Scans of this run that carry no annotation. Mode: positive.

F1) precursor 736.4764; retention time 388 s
120.9611:11
168.0358:10
184.0725:36
217.0745:11
285.0334:11
323.1869:11
359.2346:14
436.7693:11
437.1902:100
438.2000:26
467.2275:11
525.3053:14
576.2618:11
681.4151:11

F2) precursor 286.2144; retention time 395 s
93.0680:4
118.0770:3
130.0582:6
132.0375:4
143.0706:3
159.0646:60
160.0697:13
160.1018:3
172.0727:56
173.0797:12
177.0473:4
180.9831:4
186.0900:9
286.2141:100

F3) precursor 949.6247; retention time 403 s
104.1013:34
199.1797:10
430.1911:10
437.2030:11
459.2468:15
478.3164:12
496.3366:100
497.3369:40
510.4625:11
518.3182:28
626.9459:11
663.3224:11
778.3733:12
838.1583:10

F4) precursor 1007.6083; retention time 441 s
104.1019:9
106.0419:9
167.9793:10
184.0696:17
278.1584:8
482.3217:19
483.3294:10
504.3085:14
524.3701:48
525.3694:22
526.2887:100
527.2877:30
528.2912:24
601.5058:8

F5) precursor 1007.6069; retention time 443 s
104.1047:4
242.2758:4
321.6841:4
397.6870:4
504.2940:4
506.3591:5
524.3678:100
524.4673:4
525.3702:25
526.2921:20
526.3823:8
527.2800:5
546.3547:6
547.3564:4

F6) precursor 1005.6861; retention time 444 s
104.1025:10
425.2368:4
456.2068:3
492.3855:4
506.3759:3
524.3691:100
525.3704:31
526.3736:5
527.3301:3
546.3503:13
546.7844:3
547.3564:3
725.5577:3
1002.5967:3

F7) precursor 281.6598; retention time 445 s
86.0954:15
99.0769:11
121.0243:13
136.9309:14
136.9622:13
142.1213:12
146.0707:16
149.0216:100
150.0246:16
163.0180:15
176.9596:12
207.1075:13
224.1017:15
266.2760:15

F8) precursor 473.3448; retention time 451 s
98.9819:12
124.0991:10
148.1152:11
175.0579:12
184.0665:14
201.1035:16
264.2522:10
314.2439:13
322.1944:11
357.1843:15
364.1688:10
471.3007:12
471.3881:13
473.3436:100

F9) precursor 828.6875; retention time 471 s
124.9987:6
167.0629:6
184.0696:100
185.0717:18
186.0729:6
247.2393:7
264.2643:25
265.2712:9
531.0844:5
628.6061:6
630.6171:15
631.6193:7
689.6652:8
811.6822:8

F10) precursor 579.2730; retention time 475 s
92.0544:9
150.1301:11
197.0811:12
206.0758:9
223.1205:11
233.1214:12
312.2559:9
327.0763:9
364.2977:9
415.8973:9
439.4228:14
440.4166:14
445.1958:10
579.2740:100

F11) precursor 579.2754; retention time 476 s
104.1019:12
164.0806:12
184.0723:13
274.0919:12
322.2801:13
395.3521:12
408.4391:12
439.4088:22
489.2943:14
562.2704:14
562.4260:13
576.4258:16
576.4771:14
579.2731:100

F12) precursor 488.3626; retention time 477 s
118.0447:37
126.9725:43
145.0441:37
160.0717:38
176.9621:36
177.0415:31
184.0729:38
249.1470:41
307.1064:29
321.2424:30
354.3346:33
367.1719:31
470.1459:40
488.3596:100

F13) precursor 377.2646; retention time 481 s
94.0661:71
112.0828:78
130.0236:91
135.0355:81
136.9294:88
145.0440:81
163.0533:71
180.1311:74
184.0728:97
195.0925:91
209.1033:72
225.1353:99
255.1223:74
377.2700:100

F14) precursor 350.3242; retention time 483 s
86.0896:17
89.0520:17
91.0480:14
98.9777:13
102.0882:15
126.9968:14
140.0901:16
166.0563:15
167.0963:17
175.1391:14
184.0694:100
232.1538:17
248.1653:14
264.2649:42

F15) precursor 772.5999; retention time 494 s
87.0875:8
104.1017:7
177.1073:7
184.0708:100
185.0732:17
216.0563:9
265.0959:7
295.2967:9
484.4772:8
510.4262:13
513.0165:8
579.1666:8
633.5792:9
770.6070:7

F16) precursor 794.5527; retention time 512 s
184.0716:100
185.0778:19
439.3234:28
495.4002:50
535.4408:24
613.4877:25
614.4795:18
617.5098:26
618.5117:25
634.2838:17
635.5175:21
636.5338:19
653.5635:18
792.4846:24

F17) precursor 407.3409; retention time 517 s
145.0201:3
177.0626:2
182.0807:16
183.0903:4
184.0705:11
195.0866:7
196.0930:3
197.1035:2
222.9127:2
264.2668:5
265.2698:3
279.1809:2
346.3644:2
407.3409:100

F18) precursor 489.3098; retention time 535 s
147.1123:8
176.0530:6
187.0800:6
199.0413:7
205.1459:5
221.0963:7
257.0558:5
307.1577:6
433.0811:7
445.6567:6
471.2744:6
483.2913:6
487.2281:5
489.3099:100

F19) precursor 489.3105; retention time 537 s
111.0789:6
181.1302:4
183.0967:6
190.0313:5
213.1645:7
231.1192:4
280.9534:5
307.1005:4
354.2931:4
355.2966:5
363.1675:6
416.7123:5
451.2736:5
489.3080:100

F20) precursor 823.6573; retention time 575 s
146.9818:9
184.0719:34
264.2657:13
282.2776:15
305.9882:12
423.3209:100
424.3242:22
425.3264:9
441.3283:12
630.6187:11
632.6357:12
648.6304:12
763.4895:11
810.6769:10

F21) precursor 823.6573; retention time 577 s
86.0980:11
109.0975:12
117.0932:14
184.0711:26
264.2635:22
328.3254:12
423.3220:100
424.3255:52
426.3288:13
441.3291:25
626.5936:11
763.4976:15
764.5128:12
765.5385:10

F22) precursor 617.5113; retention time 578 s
85.0662:7
87.0432:7
146.0850:7
146.9803:9
177.1050:7
208.1329:8
271.1608:6
291.7484:7
321.2923:9
329.2697:8
401.3470:7
557.3507:9
615.4860:7
617.5117:100

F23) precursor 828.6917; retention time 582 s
151.1452:8
165.1120:12
166.0948:8
184.0706:100
185.0739:17
252.2649:16
264.2669:55
265.2686:8
630.6226:20
631.6242:18
632.6332:14
648.6254:12
649.6388:19
810.6870:8

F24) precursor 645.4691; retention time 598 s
126.0489:13
252.2682:19
259.2028:18
264.2651:92
282.2784:28
306.1593:15
311.2613:15
349.2299:16
381.9099:13
491.3804:14
557.4892:14
601.5344:14
643.4525:13
645.4673:100

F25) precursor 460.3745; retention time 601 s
95.0482:15
133.1042:14
154.0799:23
184.8792:13
200.0336:12
221.0468:12
254.0503:11
344.2071:11
353.3137:12
402.4030:11
418.3281:53
419.3336:22
421.3803:16
460.3735:100

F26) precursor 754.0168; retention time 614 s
87.0396:100
157.1171:23
184.0727:40
200.1212:43
203.1235:74
261.1647:48
315.2352:22
407.2953:23
551.5234:31
563.4991:26
610.3879:26
695.4657:23
750.5720:22
754.0239:22

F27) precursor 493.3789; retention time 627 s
133.1090:13
177.0153:15
177.0921:13
182.0844:12
253.0456:16
309.1022:23
405.3245:98
406.3278:48
433.3198:100
434.3252:45
451.3274:26
452.3268:27
454.3270:15
493.3842:38

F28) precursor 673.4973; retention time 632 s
81.0673:6
109.0950:8
133.0832:8
249.0771:6
335.2148:27
339.2852:6
390.2247:6
559.3732:6
585.5343:9
670.6035:12
671.4796:10
671.5327:6
671.6027:10
673.4977:100

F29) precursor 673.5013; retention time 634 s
95.0852:17
125.0824:13
129.0532:14
165.1598:12
185.1337:13
239.2227:17
292.8568:15
391.2404:17
417.2451:12
576.4875:13
671.1806:13
671.4833:27
671.6151:14
673.5020:100

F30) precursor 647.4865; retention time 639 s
87.0416:19
113.1359:14
184.0726:17
185.1964:14
187.1494:16
211.1011:14
264.2655:44
313.2743:21
378.8835:17
445.2739:15
645.4003:18
645.4728:66
645.6414:15
647.4839:100

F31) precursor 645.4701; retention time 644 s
132.0010:19
252.2660:24
264.2629:51
292.1964:20
294.2048:24
327.3674:20
333.2076:22
339.2861:23
389.2212:35
391.2474:20
469.1761:21
489.9537:20
494.3373:23
645.4659:100

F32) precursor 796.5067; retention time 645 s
86.0943:14
93.0682:15
146.9876:14
212.1242:14
263.1710:14
339.2500:15
537.2746:15
545.0020:15
666.4886:26
667.4804:16
725.5527:31
738.5549:100
739.5597:20
739.6402:17

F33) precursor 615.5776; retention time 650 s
87.0403:22
99.0751:16
175.1399:13
284.2595:13
333.0072:11
371.2599:11
372.2335:12
520.4974:11
559.3200:13
559.5123:11
612.6254:11
612.9502:13
613.4575:12
615.5770:100

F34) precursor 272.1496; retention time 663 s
130.0603:18
144.0772:21
146.0562:23
147.0625:37
148.0857:21
172.0834:23
174.0518:14
175.0587:100
186.0584:17
188.0671:45
189.0739:19
214.1321:15
230.1384:26
231.1222:19

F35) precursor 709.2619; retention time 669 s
87.0485:11
144.0732:18
164.0012:15
173.1165:11
184.0735:20
186.0713:20
641.5155:16
643.5261:12
651.2198:12
667.2382:100
668.2407:66
669.2283:33
670.2283:19
706.5847:11

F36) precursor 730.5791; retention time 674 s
158.9598:14
184.0696:100
216.9258:13
247.1027:13
264.2676:37
323.2986:15
459.0448:13
520.5104:20
551.5257:17
591.5359:15
712.5691:18
713.5834:13
727.5785:15
728.5514:16

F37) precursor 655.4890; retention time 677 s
117.0832:15
147.0089:13
190.0148:15
207.1356:16
216.1117:13
216.9169:16
226.9474:15
317.2034:39
320.2262:15
366.9732:14
434.3652:13
488.7703:14
588.5312:39
655.4893:100

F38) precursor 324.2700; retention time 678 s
99.0081:19
112.0179:11
113.0285:11
126.0311:9
142.0548:7
149.9157:7
170.0389:10
200.0982:9
202.0546:7
210.1279:11
215.9046:9
322.1575:7
322.2621:10
324.2691:100

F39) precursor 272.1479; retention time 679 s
146.0521:20
147.0635:22
148.0834:100
149.0838:18
158.1034:16
172.0826:25
175.0589:84
176.0634:24
183.8185:15
186.0515:21
188.0667:57
211.1176:15
230.1367:47
254.2626:15

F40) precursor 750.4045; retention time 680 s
88.0439:11
127.1046:9
175.1184:9
184.0725:23
257.2096:9
567.6049:9
577.5262:14
607.6791:10
688.4340:9
709.3809:100
710.3798:53
711.3760:66
712.3829:15
748.4894:12

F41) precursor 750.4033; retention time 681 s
117.0938:7
184.0696:11
199.1007:7
265.1570:7
300.2567:9
303.1987:9
351.2567:8
410.2075:7
439.3784:9
709.3743:100
710.3830:43
711.3751:50
712.3824:23
747.4899:9

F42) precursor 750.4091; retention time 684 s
109.1102:3
120.0842:3
146.9831:3
184.0701:9
233.0329:3
277.2183:3
619.5292:4
638.5395:4
704.9328:3
709.3842:100
710.3865:38
710.5233:5
711.3818:41
712.3774:21

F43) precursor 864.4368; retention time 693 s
95.0849:16
203.1296:16
235.0190:15
416.2009:16
427.2477:16
428.2551:19
429.2455:25
618.5220:17
669.9688:16
687.6508:15
861.6333:14
861.7220:15
862.8487:15
864.4395:100

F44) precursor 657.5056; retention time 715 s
178.1674:4
238.1872:5
240.1949:5
304.2528:4
319.2247:19
321.2401:5
339.2860:11
340.2977:5
341.2995:7
375.2454:9
456.4111:4
601.5298:5
602.5266:7
657.5060:100

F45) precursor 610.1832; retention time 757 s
147.0609:48
149.0432:21
207.0328:21
221.0816:40
266.9978:45
268.0030:21
282.0449:21
299.0604:21
344.9724:25
355.0676:100
356.0675:57
357.0674:29
400.9903:38
415.0358:25

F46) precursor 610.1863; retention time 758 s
147.0634:29
149.0408:34
221.0832:55
223.0825:18
239.0933:36
266.9983:37
281.0499:22
285.0090:43
299.0611:34
355.0688:100
356.0692:47
357.0654:21
359.0223:12
400.9812:13

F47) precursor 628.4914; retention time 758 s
127.1074:10
162.9942:9
227.9546:8
245.2283:8
313.2688:12
327.8795:9
369.3550:11
484.1729:13
560.5016:100
560.6290:8
561.5035:47
562.5001:10
577.5005:9
626.6506:9

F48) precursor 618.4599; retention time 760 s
80.9442:6
158.9596:8
162.0474:8
168.0361:7
238.9644:6
309.3124:6
346.9755:6
363.3236:7
395.1981:6
419.0539:7
560.4983:100
561.5022:14
562.4939:17
616.5771:10

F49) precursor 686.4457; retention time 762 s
85.0644:11
104.0003:9
127.1473:8
150.0863:9
197.1147:9
223.0553:9
336.3618:8
419.3180:8
560.4987:100
561.5016:63
562.5018:16
575.2988:9
597.4997:8
619.5211:19

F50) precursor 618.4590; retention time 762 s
80.9440:11
101.0676:14
243.2829:11
265.1645:11
309.2703:11
403.2052:10
530.5131:13
560.4987:100
561.5077:41
562.3399:9
562.5138:10
614.3921:11
615.5820:10
616.5699:25

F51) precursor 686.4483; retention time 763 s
104.9861:7
151.0939:6
205.1040:7
261.1656:7
419.3183:7
560.2786:6
560.4993:100
561.4982:33
562.5128:8
573.0460:7
598.5891:7
619.5165:16
684.4331:8
684.5831:9

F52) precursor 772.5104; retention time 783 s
108.0750:24
109.0711:40
110.0667:100
111.0610:13
111.1029:15
120.9598:17
153.1493:14
190.0103:19
194.9966:65
199.0514:13
599.4949:23
685.4390:15
769.5793:19
772.5165:28

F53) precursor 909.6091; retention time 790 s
97.0020:5
111.1145:5
124.0833:41
125.0855:15
244.1328:4
244.1715:5
246.1622:4
247.1640:100
248.1649:9
249.1303:4
564.0342:4
578.5164:5
756.5869:4
776.4935:7

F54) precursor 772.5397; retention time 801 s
184.0697:100
185.0777:14
195.0033:30
209.0826:14
235.1650:14
247.2359:13
286.1515:16
329.2037:15
341.2068:14
348.8727:13
414.2073:14
544.7540:16
577.5530:15
772.5416:24

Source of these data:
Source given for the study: Homo sapiens
Acquired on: maXis
Preparation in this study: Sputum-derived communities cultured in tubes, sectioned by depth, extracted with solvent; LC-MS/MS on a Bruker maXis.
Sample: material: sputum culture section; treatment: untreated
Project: 3D WinCF Tubes
